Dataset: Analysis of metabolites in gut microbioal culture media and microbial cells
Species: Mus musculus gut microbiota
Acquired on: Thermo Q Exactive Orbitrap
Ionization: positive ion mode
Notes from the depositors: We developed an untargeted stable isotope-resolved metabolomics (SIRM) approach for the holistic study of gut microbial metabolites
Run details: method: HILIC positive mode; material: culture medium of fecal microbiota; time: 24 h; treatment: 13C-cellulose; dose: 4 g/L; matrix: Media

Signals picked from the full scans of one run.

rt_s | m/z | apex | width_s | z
397 | 234.1081 | 7.8e5 | 10 | -
397 | 367.1161 | 7.6e5 | 9 | -
397 | 117.9589 | 7.4e5 | 7 | -
397 | 90.9675 | 7.1e5 | 9 | -
397 | 268.0630 | 6.9e5 | 11 | -
397 | 341.1811 | 5.7e5 | 24 | -
397 | 286.1391 | 5.6e5 | 20 | -
397 | 147.1208 | 5.0e5 | 20 | -
399 | 240.1338 | 1.7e6 | 24 | -
399 | 301.1501 | 9.0e5 | 21 | -
399 | 174.1122 | 7.9e5 | 33 | -
399 | 228.1339 | 6.2e5 | 19 | -
400 | 274.0915 | 1.3e6 | 19 | -
400 | 225.1229 | 1.2e6 | 16 | -
400 | 273.1551 | 8.1e5 | 16 | -
401 | 194.0845 | 4.4e6 | 16 | 1
401 | 74.0243 | 3.9e6 | 11 | -
401 | 237.0865 | 2.5e6 | 10 | -
401 | 205.1005 | 1.1e6 | 6 | -
401 | 257.1061 | 9.3e5 | 10 | -
401 | 276.0643 | 5.5e5 | 10 | -
401 | 253.0925 | 5.5e5 | 13 | -
401 | 264.1071 | 5.5e5 | 29 | -
401 | 284.1601 | 5.2e5 | 14 | -
401 | 158.1650 | 4.4e5 | 10 | -
403 | 248.1235 | 9.1e5 | 10 | -
403 | 472.2142 | 5.9e5 | 7 | -
403 | 306.1654 | 5.6e5 | 17 | -
403 | 224.0637 | 4.6e5 | 6 | -
404 | 166.0861 | 4.3e6 | 6 | -
404 | 184.1078 | 3.3e6 | 16 | -
404 | 118.0509 | 3.2e6 | 7 | -
404 | 72.0648 | 2.4e6 | 9 | -
404 | 257.1600 | 2.3e6 | 17 | -
406 | 118.0766 | 2.0e6 | 17 | -
406 | 118.1223 | 1.9e6 | 7 | -
406 | 252.0949 | 1.1e6 | 11 | -
406 | 130.0806 | 1.1e6 | 13 | -
407 | 72.0791 | 3.8e6 | 23 | -
407 | 72.0783 | 1.8e6 | 17 | -
407 | 318.1652 | 6.3e5 | 16 | -
409 | 395.1772 | 4.0e6 | 16 | 1
409 | 228.0717 | 2.8e6 | 13 | -
409 | 70.0659 | 2.3e6 | 7 | -
409 | 262.1392 | 1.3e6 | 7 | -
409 | 564.4240 | 1.2e6 | 19 | -
409 | 179.1540 | 8.6e5 | 44 | -
409 | 232.1177 | 7.1e5 | 11 | -
409 | 226.1179 | 6.4e5 | 13 | -
410 | 90.0554 | 4.4e6 | 10 | -
410 | 250.1391 | 2.8e6 | 11 | -
410 | 175.0710 | 1.7e6 | 16 | -
410 | 343.1966 | 1.6e6 | 11 | -
410 | 198.1234 | 1.5e6 | 11 | -
410 | 134.0640 | 1.5e6 | 11 | -
410 | 96.0812 | 1.3e6 | 7 | -
410 | 155.0425 | 1.1e6 | 10 | -
410 | 224.1277 | 1.1e6 | 13 | -
410 | 291.9595 | 8.8e5 | 10 | -
410 | 174.1235 | 7.6e5 | 34 | -
411 | 372.1867 | 3.4e6 | 10 | 1
411 | 289.9636 | 2.8e6 | 11 | -
411 | 209.0554 | 1.8e6 | 16 | -
411 | 131.0832 | 1.1e6 | 6 | -
411 | 281.1351 | 9.3e5 | 7 | -
411 | 228.0321 | 7.8e5 | 7 | -
411 | 136.0755 | 7.7e5 | 6 | -
411 | 244.1055 | 5.7e5 | 7 | -
413 | 291.0841 | 2.7e6 | 11 | -
413 | 172.1329 | 2.6e6 | 14 | -
413 | 130.0912 | 1.9e6 | 16 | -
413 | 182.0810 | 1.5e6 | 10 | -
413 | 324.1294 | 1.4e6 | 11 | -
413 | 293.0797 | 1.1e6 | 9 | -
413 | 408.1627 | 1.1e6 | 9 | -
413 | 518.4190 | 5.4e5 | 14 | -
414 | 194.0805 | 3.4e6 | 11 | -
414 | 286.1139 | 2.6e6 | 16 | -
414 | 159.1126 | 2.3e6 | 27 | -
414 | 168.0653 | 1.3e6 | 14 | -
414 | 124.0871 | 7.0e5 | 9 | -
414 | 267.0583 | 6.4e5 | 10 | -
416 | 70.0659 | 3.7e6 | 9 | -
416 | 72.0656 | 2.0e6 | 14 | -
416 | 72.0852 | 1.0e6 | 9 | -
416 | 255.1446 | 9.0e5 | 10 | -
416 | 186.1486 | 8.9e5 | 21 | -
416 | 184.0601 | 8.5e5 | 14 | -
416 | 118.1015 | 6.0e5 | 17 | -
416 | 72.0756 | 5.4e5 | 20 | -
417 | 195.0761 | 4.3e6 | 16 | 1
417 | 118.0508 | 3.7e6 | 14 | -
417 | 73.0877 | 8.1e5 | 7 | -
417 | 389.2496 | 6.3e5 | 11 | -
419 | 205.1004 | 9.2e5 | 10 | -
419 | 229.1292 | 9.2e5 | 21 | -
419 | 249.1262 | 7.2e5 | 13 | -
419 | 171.0955 | 5.8e5 | 14 | -
420 | 132.0654 | 4.8e6 | 14 | -
420 | 72.0837 | 3.7e6 | 9 | -
420 | 240.1086 | 2.4e6 | 16 | 1
420 | 72.0845 | 1.8e6 | 24 | -
420 | 256.2013 | 8.6e5 | 21 | -
420 | 231.0907 | 7.0e5 | 9 | -
420 | 172.1078 | 5.7e5 | 10 | -
420 | 356.2170 | 5.3e5 | 13 | -
420 | 284.1348 | 4.7e5 | 19 | -
421 | 245.0763 | 1.4e6 | 20 | -
421 | 176.1279 | 1.1e6 | 13 | -
421 | 254.0510 | 9.0e5 | 17 | -
421 | 117.9590 | 7.7e5 | 7 | -
421 | 181.0968 | 7.2e5 | 19 | -
421 | 417.2446 | 6.5e5 | 13 | -
421 | 518.2446 | 4.7e5 | 19 | -
423 | 137.0088 | 5.6e5 | 14 | -
423 | 450.1352 | 5.1e5 | 16 | -
424 | 148.0425 | 1.6e6 | 31 | -
426 | 119.0835 | 1.7e6 | 6 | -
426 | 154.0353 | 7.2e5 | 11 | -
426 | 361.2435 | 5.4e5 | 30 | -
427 | 116.0660 | 8.7e5 | 16 | -
427 | 502.2492 | 7.8e5 | 20 | -
427 | 212.0663 | 6.4e5 | 14 | -
429 | 229.0926 | 1.9e6 | 16 | -
429 | 117.0679 | 5.4e5 | 9 | -
430 | 630.3230 | 1.2e6 | 20 | 1
430 | 131.0814 | 8.3e5 | 27 | -
430 | 194.1173 | 7.5e5 | 19 | -
431 | 116.0741 | 8.5e5 | 16 | -
433 | 253.0670 | 7.8e5 | 26 | -
433 | 228.1340 | 4.7e5 | 17 | -
434 | 244.1287 | 3.3e6 | 29 | -
434 | 196.0829 | 1.5e6 | 13 | -
434 | 298.1140 | 7.4e5 | 20 | -
434 | 327.1576 | 7.1e5 | 11 | -
434 | 275.0689 | 5.4e5 | 23 | -
436 | 120.0841 | 3.2e6 | 17 | -
437 | 378.1320 | 2.4e6 | 13 | 1
437 | 296.0983 | 1.5e6 | 14 | -
437 | 212.1390 | 4.4e5 | 19 | -
439 | 100.0760 | 3.5e6 | 78 | -
439 | 188.0915 | 1.7e6 | 24 | -
439 | 142.0862 | 1.5e6 | 17 | -
439 | 253.1289 | 1.2e6 | 20 | 1
439 | 157.0971 | 1.0e6 | 21 | -
439 | 289.0846 | 8.3e5 | 26 | -
439 | 113.0348 | 7.0e5 | 23 | -
440 | 189.0867 | 2.0e6 | 14 | -
440 | 190.1435 | 1.6e6 | 19 | -
440 | 428.2492 | 8.0e5 | 17 | -
440 | 165.1134 | 6.6e5 | 16 | -
441 | 455.2124 | 1.6e6 | 17 | 1
441 | 212.1027 | 6.3e5 | 20 | -
443 | 152.0566 | 3.0e6 | 13 | -
443 | 284.0984 | 2.4e6 | 13 | 1
443 | 268.0632 | 1.8e6 | 21 | 1
443 | 166.1168 | 1.3e6 | 14 | -
443 | 307.1814 | 1.0e6 | 14 | -
443 | 163.1067 | 9.7e5 | 13 | -
443 | 274.1755 | 6.1e5 | 19 | -
443 | 352.1338 | 5.5e5 | 17 | -
443 | 315.1446 | 5.3e5 | 14 | -
443 | 263.1130 | 4.5e5 | 23 | -
444 | 196.1467 | 3.0e6 | 17 | -
444 | 164.0453 | 7.9e5 | 33 | -
444 | 234.0427 | 5.8e5 | 56 | -
444 | 313.1024 | 4.7e5 | 29 | -
444 | 217.0639 | 4.3e5 | 23 | -
446 | 74.0971 | 3.6e6 | 29 | -
446 | 195.1432 | 7.1e5 | 16 | -
446 | 194.1400 | 5.8e5 | 9 | -
446 | 145.1245 | 4.4e5 | 11 | -
447 | 211.1074 | 2.5e6 | 31 | -
447 | 717.2854 | 1.3e6 | 17 | 1
447 | 126.0914 | 1.2e6 | 19 | -
447 | 476.1867 | 1.1e6 | 13 | -
447 | 290.1705 | 1.1e6 | 16 | -
447 | 219.0795 | 1.1e6 | 21 | -
447 | 109.0763 | 8.5e5 | 43 | -
447 | 128.0981 | 8.5e5 | 19 | -
447 | 84.0814 | 8.1e5 | 13 | -
447 | 159.0893 | 6.8e5 | 13 | -
447 | 280.1288 | 6.6e5 | 17 | -
447 | 147.0302 | 6.5e5 | 26 | -
447 | 271.0918 | 4.7e5 | 26 | -
447 | 154.0861 | 4.5e5 | 21 | -
447 | 182.0559 | 4.3e5 | 26 | -
449 | 134.1175 | 4.7e6 | 9 | -
449 | 246.1443 | 1.3e6 | 20 | -
449 | 254.1495 | 9.4e5 | 16 | -
449 | 198.0760 | 5.7e5 | 31 | -
450 | 246.1267 | 4.4e6 | 27 | -
450 | 160.0425 | 2.2e6 | 23 | -
450 | 272.1599 | 7.1e5 | 19 | -
450 | 248.1328 | 7.1e5 | 26 | -
450 | 391.1272 | 6.5e5 | 31 | -
450 | 291.0461 | 5.9e5 | 29 | -
450 | 386.2272 | 5.3e5 | 14 | -
450 | 616.2375 | 5.1e5 | 30 | -
450 | 317.2177 | 4.9e5 | 27 | -
